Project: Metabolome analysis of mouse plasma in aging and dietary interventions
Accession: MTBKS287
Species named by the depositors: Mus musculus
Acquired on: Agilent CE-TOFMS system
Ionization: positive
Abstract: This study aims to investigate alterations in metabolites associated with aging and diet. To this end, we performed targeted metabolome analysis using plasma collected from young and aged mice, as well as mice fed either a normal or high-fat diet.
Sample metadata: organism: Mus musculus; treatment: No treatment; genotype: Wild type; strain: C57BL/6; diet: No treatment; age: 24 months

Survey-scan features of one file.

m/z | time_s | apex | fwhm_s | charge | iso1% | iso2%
133.035 | 3137 | 1.4e4 | 105 | - | - | -
65.967 | 3137 | 9.8e3 | 13 | - | - | -
152.047 | 3137 | 2.6e3 | 79 | - | - | -
297.244 | 3137 | 2.6e3 | 26 | - | - | -
133.039 | 3137 | 1.2e4 | 5 | - | - | -
66.028 | 3137 | 9.2e3 | 12 | - | - | -
135.027 | 3137 | 3.6e3 | 47 | - | - | -
311.253 | 3138 | 4.9e3 | 4 | - | - | -
68.020 | 3138 | 4.3e3 | 9 | - | - | -
67.237 | 3139 | 2.9e3 | 7 | - | - | -
65.827 | 3140 | 1.2e4 | 4 | - | - | -
413.322 | 3140 | 3.6e3 | 9 | - | - | -
55.037 | 3141 | 1.1e4 | 6 | - | - | -
68.998 | 3141 | 5.8e3 | 151 | - | - | -
182.032 | 3141 | 3.2e3 | 61 | - | - | -
355.280 | 3142 | 5.9e3 | 31 | - | - | -
65.902 | 3143 | 1.1e4 | 6 | - | - | -
66.024 | 3143 | 9.0e3 | 9 | - | - | -
66.671 | 3143 | 4.5e3 | 3 | - | - | -
153.035 | 3144 | 7.0e3 | 21 | - | - | -
66.427 | 3145 | 6.0e3 | 5 | - | - | -
311.253 | 3147 | 4.6e3 | 5 | - | - | -
153.030 | 3149 | 7.1e3 | 9 | - | - | -
67.175 | 3149 | 3.7e3 | 6 | - | - | -
66.643 | 3150 | 4.8e3 | 4 | - | - | -
83.149 | 3150 | 2.7e3 | 6 | - | - | -
133.038 | 3151 | 1.3e4 | 4 | - | - | -
487.364 | 3151 | 3.0e3 | 13 | - | - | -
66.992 | 3153 | 3.2e3 | 5 | - | - | -
55.037 | 3154 | 1.1e4 | 29 | - | - | -
107.072 | 3154 | 3.9e3 | 100 | - | - | -
183.215 | 3154 | 2.6e3 | 18 | - | - | -
66.159 | 3155 | 1.3e4 | 5 | - | - | -
65.789 | 3157 | 1.3e4 | 5 | - | - | -
93.091 | 3159 | 5.2e3 | 116 | - | - | -
162.995 | 3159 | 4.9e3 | 129 | - | - | -
413.322 | 3159 | 3.6e3 | 28 | - | - | -
66.879 | 3160 | 3.6e3 | 3 | - | - | -
355.286 | 3161 | 5.9e3 | 15 | - | - | -
67.200 | 3165 | 3.1e3 | 8 | - | - | -
87.080 | 3166 | 2.8e3 | 83 | - | - | -
153.031 | 3167 | 7.3e3 | 9 | - | - | -
66.497 | 3167 | 5.4e3 | 5 | - | - | -
97.211 | 3167 | 2.8e3 | 5 | - | - | -
65.827 | 3169 | 1.2e4 | 3 | - | - | -
93.052 | 3169 | 4.9e3 | 21 | - | - | -
66.587 | 3169 | 4.8e3 | 7 | - | - | -
66.230 | 3169 | 8.6e3 | 7 | - | - | -
413.330 | 3169 | 3.5e3 | 11 | - | - | -
83.149 | 3171 | 2.7e3 | 6 | - | - | -
66.851 | 3172 | 3.6e3 | 9 | - | - | -
97.216 | 3172 | 2.7e3 | 7 | - | - | -
66.493 | 3175 | 5.5e3 | 9 | - | - | -
66.531 | 3176 | 5.3e3 | 7 | - | - | -
66.723 | 3176 | 4.2e3 | 5 | - | - | -
66.465 | 3177 | 5.5e3 | 5 | - | - | -
311.254 | 3177 | 4.9e3 | 15 | - | - | -
165.007 | 3177 | 2.8e3 | 13 | - | - | -
153.030 | 3177 | 7.2e3 | 9 | - | - | -
443.334 | 3177 | 5.0e3 | 561 | - | - | -
162.990 | 3178 | 4.7e3 | 15 | - | - | -
66.028 | 3179 | 9.5e3 | 7 | - | - | -
66.931 | 3179 | 3.4e3 | 5 | - | - | -
66.512 | 3180 | 5.4e3 | 5 | - | - | -
66.714 | 3181 | 4.4e3 | 5 | - | - | -
183.211 | 3181 | 2.6e3 | 30 | - | - | -
66.794 | 3182 | 3.9e3 | 7 | - | - | -
65.949 | 3183 | 1.0e4 | 11 | - | - | -
64.018 | 3184 | 3.3e3 | 66 | - | - | -
355.280 | 3185 | 6.4e3 | 47 | - | - | -
107.072 | 3185 | 3.7e3 | 85 | - | - | -
93.050 | 3186 | 5.0e3 | 10 | - | - | -
66.780 | 3187 | 3.9e3 | 6 | - | - | -
83.149 | 3187 | 3.1e3 | 17 | - | - | -
66.159 | 3188 | 1.4e4 | 5 | - | - | -
93.053 | 3189 | 4.8e3 | 7 | - | - | -
67.025 | 3189 | 3.3e3 | 5 | - | - | -
153.035 | 3189 | 6.8e3 | 16 | - | - | -
116.996 | 3189 | 6.3e3 | 108 | - | - | -
162.995 | 3189 | 4.6e3 | 25 | - | - | -
182.037 | 3189 | 3.0e3 | 16 | - | - | -
297.245 | 3189 | 2.6e3 | 38 | - | - | -
66.343 | 3191 | 6.7e3 | 4 | - | - | -
66.770 | 3191 | 3.9e3 | 5 | - | - | -
66.742 | 3192 | 4.2e3 | 3 | - | - | -
67.219 | 3192 | 3.1e3 | 9 | - | - | -
413.323 | 3193 | 3.7e3 | 63 | - | - | -
64.016 | 3193 | 3.3e3 | 7 | - | - | -
66.629 | 3194 | 4.8e3 | 9 | - | - | -
66.258 | 3195 | 7.7e3 | 9 | - | - | -
66.945 | 3195 | 3.5e3 | 11 | - | - | -
66.333 | 3196 | 6.8e3 | 5 | - | - | -
66.019 | 3197 | 8.9e3 | 7 | - | - | -
66.230 | 3197 | 8.6e3 | 7 | - | - | -
93.050 | 3197 | 4.7e3 | 19 | - | - | -
93.092 | 3199 | 5.0e3 | 42 | - | - | -
68.021 | 3199 | 4.1e3 | 19 | - | - | -
65.827 | 3201 | 1.3e4 | 7 | - | - | -
66.869 | 3201 | 3.6e3 | 6 | - | - | -
55.037 | 3201 | 1.1e4 | 41 | - | - | -
65.921 | 3201 | 1.0e4 | 5 | - | - | -
487.358 | 3202 | 3.0e3 | 37 | - | - | -
311.254 | 3203 | 4.8e3 | 11 | - | - | -
68.022 | 3203 | 4.1e3 | 9 | - | - | -
67.337 | 3203 | 2.7e3 | 7 | - | - | -
153.031 | 3204 | 7.5e3 | 12 | - | - | -
66.671 | 3204 | 4.8e3 | 9 | - | - | -
93.053 | 3205 | 5.0e3 | 17 | - | - | -
385.290 | 3205 | 2.6e3 | 4 | - | - | -
66.841 | 3205 | 3.8e3 | 5 | - | - | -
162.990 | 3206 | 4.1e3 | 5 | - | - | -
487.365 | 3206 | 3.1e3 | 5 | - | - | -
66.159 | 3207 | 1.4e4 | 10 | - | - | -
97.211 | 3207 | 2.6e3 | 7 | - | - | -
66.549 | 3208 | 5.0e3 | 7 | - | - | -
66.804 | 3208 | 3.7e3 | 9 | - | - | -
66.024 | 3209 | 8.9e3 | 7 | - | - | -
66.756 | 3209 | 4.0e3 | 4 | - | - | -
66.653 | 3210 | 4.5e3 | 7 | - | - | -
66.474 | 3211 | 5.8e3 | 12 | - | - | -
67.021 | 3213 | 3.4e3 | 7 | - | - | -
355.287 | 3213 | 5.6e3 | 10 | - | - | -
311.253 | 3213 | 4.8e3 | 6 | - | - | -
153.030 | 3214 | 7.3e3 | 5 | - | - | -
65.939 | 3217 | 9.8e3 | 7 | - | - | -
68.020 | 3217 | 4.2e3 | 17 | - | - | -
153.035 | 3218 | 7.2e3 | 13 | - | - | -
66.535 | 3219 | 5.1e3 | 6 | - | - | -
67.011 | 3220 | 3.2e3 | 7 | - | - | -
83.149 | 3220 | 2.7e3 | 13 | - | - | -
311.259 | 3221 | 4.8e3 | 4 | - | - | -
297.238 | 3223 | 3.0e3 | 9 | - | - | -
66.756 | 3225 | 4.1e3 | 3 | - | - | -
133.039 | 3225 | 1.2e4 | 13 | - | - | -
66.254 | 3225 | 8.7e3 | 3 | - | - | -
153.035 | 3225 | 7.0e3 | 9 | - | - | -
355.287 | 3225 | 5.6e3 | 5 | - | - | -
487.357 | 3225 | 3.3e3 | 29 | - | - | -
93.050 | 3226 | 4.7e3 | 13 | - | - | -
66.596 | 3227 | 4.9e3 | 13 | - | - | -
135.027 | 3227 | 3.3e3 | 83 | - | - | -
66.159 | 3229 | 1.3e4 | 7 | - | - | -
67.209 | 3229 | 3.3e3 | 6 | - | - | -
487.365 | 3229 | 3.0e3 | 17 | - | - | -
355.280 | 3231 | 5.9e3 | 20 | - | - | -
311.254 | 3231 | 4.6e3 | 24 | - | - | -
66.949 | 3232 | 3.3e3 | 4 | - | - | -
67.432 | 3232 | 2.6e3 | 12 | - | - | -
65.944 | 3233 | 1.0e4 | 7 | - | - | -
355.287 | 3233 | 5.5e3 | 5 | - | - | -
66.737 | 3233 | 4.0e3 | 7 | - | - | -
65.874 | 3235 | 1.1e4 | 6 | - | - | -
66.624 | 3237 | 4.8e3 | 7 | - | - | -
182.037 | 3239 | 3.0e3 | 12 | - | - | -
133.035 | 3239 | 1.3e4 | 8 | - | - | -
65.967 | 3239 | 9.4e3 | 5 | - | - | -
162.995 | 3239 | 4.6e3 | 87 | - | - | -
68.021 | 3241 | 4.1e3 | 11 | - | - | -
182.032 | 3243 | 2.9e3 | 13 | - | - | -
66.187 | 3245 | 9.9e3 | 6 | - | - | -
68.998 | 3245 | 5.8e3 | 81 | - | - | -
311.260 | 3246 | 4.3e3 | 4 | - | - | -
66.935 | 3247 | 3.3e3 | 4 | - | - | -
413.330 | 3248 | 3.2e3 | 16 | 1 | 32 | -
55.037 | 3249 | 1.1e4 | 11 | - | - | -
66.610 | 3249 | 4.8e3 | 7 | - | - | -
68.999 | 3251 | 5.6e3 | 20 | - | - | -
66.804 | 3253 | 3.9e3 | 7 | - | - | -
66.931 | 3253 | 3.6e3 | 5 | - | - | -
66.898 | 3253 | 3.6e3 | 7 | - | - | -
487.365 | 3253 | 3.0e3 | 15 | - | - | -
355.280 | 3255 | 6.4e3 | 36 | - | - | -
93.051 | 3255 | 4.6e3 | 22 | - | - | -
66.902 | 3255 | 3.7e3 | 5 | - | - | -
133.039 | 3256 | 1.3e4 | 16 | - | - | -
66.342 | 3256 | 6.6e3 | 7 | - | - | -
67.214 | 3256 | 3.0e3 | 7 | - | - | -
66.205 | 3257 | 1.0e4 | 7 | - | - | -
66.024 | 3257 | 8.7e3 | 5 | - | - | -
66.253 | 3257 | 7.9e3 | 7 | - | - | -
413.322 | 3257 | 3.4e3 | 15 | - | - | -
87.081 | 3257 | 2.6e3 | 48 | - | - | -
66.159 | 3259 | 1.4e4 | 24 | - | - | -
116.996 | 3259 | 5.4e3 | 39 | - | - | -
66.624 | 3259 | 4.6e3 | 5 | - | - | -
66.874 | 3259 | 3.6e3 | 9 | - | - | -
66.728 | 3262 | 4.1e3 | 5 | - | - | -
413.322 | 3263 | 3.8e3 | 13 | - | - | -
66.629 | 3265 | 4.8e3 | 7 | - | - | -
66.907 | 3265 | 3.5e3 | 4 | - | - | -
133.035 | 3265 | 1.4e4 | 19 | - | - | -
68.075 | 3266 | 2.6e3 | 15 | - | - | -
66.686 | 3267 | 4.3e3 | 7 | - | - | -
66.747 | 3267 | 4.0e3 | 7 | - | - | -
66.869 | 3267 | 3.8e3 | 7 | - | - | -
83.149 | 3267 | 2.7e3 | 9 | - | - | -
67.030 | 3267 | 3.4e3 | 6 | - | - | -
66.389 | 3268 | 6.4e3 | 6 | - | - | -
93.053 | 3268 | 4.1e3 | 5 | - | - | -
487.358 | 3268 | 3.1e3 | 25 | - | - | -
